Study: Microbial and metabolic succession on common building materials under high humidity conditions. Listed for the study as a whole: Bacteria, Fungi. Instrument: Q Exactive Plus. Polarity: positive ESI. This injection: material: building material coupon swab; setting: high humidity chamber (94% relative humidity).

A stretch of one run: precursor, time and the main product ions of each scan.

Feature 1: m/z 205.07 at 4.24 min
57.0714:7 60.0822:7 66.0156:5 85.0301:100 110.0400:6 121.0298:7 136.9332:26 149.0256:78 155.9801:6 189.0899:7

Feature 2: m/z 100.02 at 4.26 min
53.0402:13 55.0558:100 59.0506:15 69.0353:62 71.0508:47 79.0560:20 81.0716:96 83.0509:70 83.0873:62 89.9738:12

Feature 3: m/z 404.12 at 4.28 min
97.0302:8 98.9860:11 112.0524:100 149.0468:39 150.0469:11 151.0258:17 223.0373:10 360.2411:21 361.2434:20 362.2409:9

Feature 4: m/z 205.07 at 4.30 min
56.9662:7 57.0715:8 85.0301:100 89.9724:7 89.9775:9 113.8776:7 136.9329:9 149.0252:82 169.9879:7 194.0218:8

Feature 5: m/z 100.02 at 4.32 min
55.0558:100 58.0666:8 59.0506:13 69.0352:62 71.0507:27 79.0557:13 80.0590:7 81.0715:63 83.0509:64 83.0872:39

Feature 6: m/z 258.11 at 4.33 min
60.0825:9 86.0983:14 104.1088:100 125.0018:15 184.0758:7 258.1125:18

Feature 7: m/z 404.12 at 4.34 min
97.0302:7 98.9861:9 112.0523:100 149.0468:31 150.0479:8 151.0261:17 361.2441:10

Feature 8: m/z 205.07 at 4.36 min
56.9662:5 57.0715:25 60.0821:15 85.0301:100 98.9769:5 121.0301:8 136.9331:16 149.0252:89 154.9441:14 205.0708:15

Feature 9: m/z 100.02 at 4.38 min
55.0558:100 59.0507:14 69.0351:46 71.0507:12 72.8808:9 79.0559:18 81.0715:59 82.0747:10 83.0508:64 83.0873:60

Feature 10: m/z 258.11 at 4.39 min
60.0822:8 86.0980:16 104.1088:100 125.0018:18 184.0756:6 258.1126:31

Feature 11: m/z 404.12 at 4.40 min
97.0303:6 112.0524:100 149.0469:30 150.0473:10 151.0260:13 151.0440:6 360.2412:6 361.2446:8

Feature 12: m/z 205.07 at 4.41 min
56.9662:10 57.0714:9 60.0823:9 85.0301:100 98.9771:7 136.9324:15 149.0252:90 154.9445:8 197.1138:6 205.0690:8

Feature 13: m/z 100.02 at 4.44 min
53.0400:10 55.0559:100 58.0666:10 59.0506:9 69.0349:16 71.0508:14 79.0559:15 81.0715:68 83.0509:62 83.0871:33

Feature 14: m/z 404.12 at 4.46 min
97.0300:8 112.0523:100 149.0468:26 150.0469:9 151.0260:16 151.0438:8 152.0262:4 360.2410:16 361.2428:16

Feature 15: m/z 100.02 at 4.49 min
53.0401:16 55.0558:100 59.0507:11 69.0351:42 71.0507:14 72.8801:9 81.0718:79 82.0750:9 83.0510:63 83.0872:39

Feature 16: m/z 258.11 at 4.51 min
60.0823:13 86.0981:22 104.1087:100 125.0017:28 184.0755:5

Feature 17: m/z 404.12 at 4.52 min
97.0302:8 112.0523:100 136.0634:7 149.0469:30 150.0466:6 151.0259:17 360.2426:6 361.2438:9

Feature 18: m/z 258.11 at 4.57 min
60.0823:11 86.0982:22 104.1088:100 125.0016:25 184.0759:7 258.1126:17

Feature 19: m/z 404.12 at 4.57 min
97.0301:8 112.0523:100 136.0636:6 149.0468:44 150.0468:11 151.0259:18 360.2414:16 361.2442:20 362.2411:7

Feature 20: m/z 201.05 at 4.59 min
98.9859:100 127.0172:15

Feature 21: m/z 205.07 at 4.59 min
56.9664:4 57.0713:15 60.0823:14 85.0302:100 86.0334:4 121.0302:5 136.9328:7 149.0253:92 164.0488:4 205.0709:17

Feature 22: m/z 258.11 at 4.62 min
60.0823:12 86.0981:16 104.1087:100 125.0018:15 258.1132:21

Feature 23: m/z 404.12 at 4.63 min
97.0302:8 112.0523:100 149.0467:29 150.0471:8 151.0256:19 361.2410:12

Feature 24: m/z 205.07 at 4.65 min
56.9663:8 57.0714:18 60.0824:15 85.0301:84 121.0302:12 149.0251:100 154.9435:8 186.9557:4 205.0712:17

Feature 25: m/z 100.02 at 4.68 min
53.0400:19 55.0558:100 59.0506:23 69.0352:46 71.0507:27 79.0559:24 81.0716:74 82.0749:8 83.0508:70 83.0873:37

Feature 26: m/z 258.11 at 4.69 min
60.0822:11 86.0981:14 104.1088:100 125.0019:17 184.0762:6 258.1130:14

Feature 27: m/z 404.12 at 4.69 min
97.0301:8 112.0523:100 149.0467:38 150.0473:12 151.0259:22 151.0443:7 360.2432:11 361.2435:12 362.2397:7

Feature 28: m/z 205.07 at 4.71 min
52.8936:4 56.9663:7 57.0714:10 60.0823:9 85.0301:100 136.9332:7 149.0250:87 205.0713:14

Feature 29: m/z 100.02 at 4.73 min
53.0400:10 55.0557:100 59.0507:19 69.0353:24 71.0508:16 72.8762:11 79.0556:9 81.0716:66 83.0508:74 83.0872:45

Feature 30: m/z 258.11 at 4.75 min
60.0822:8 86.0982:17 104.1087:100 125.0018:16 184.0760:8 258.1129:13
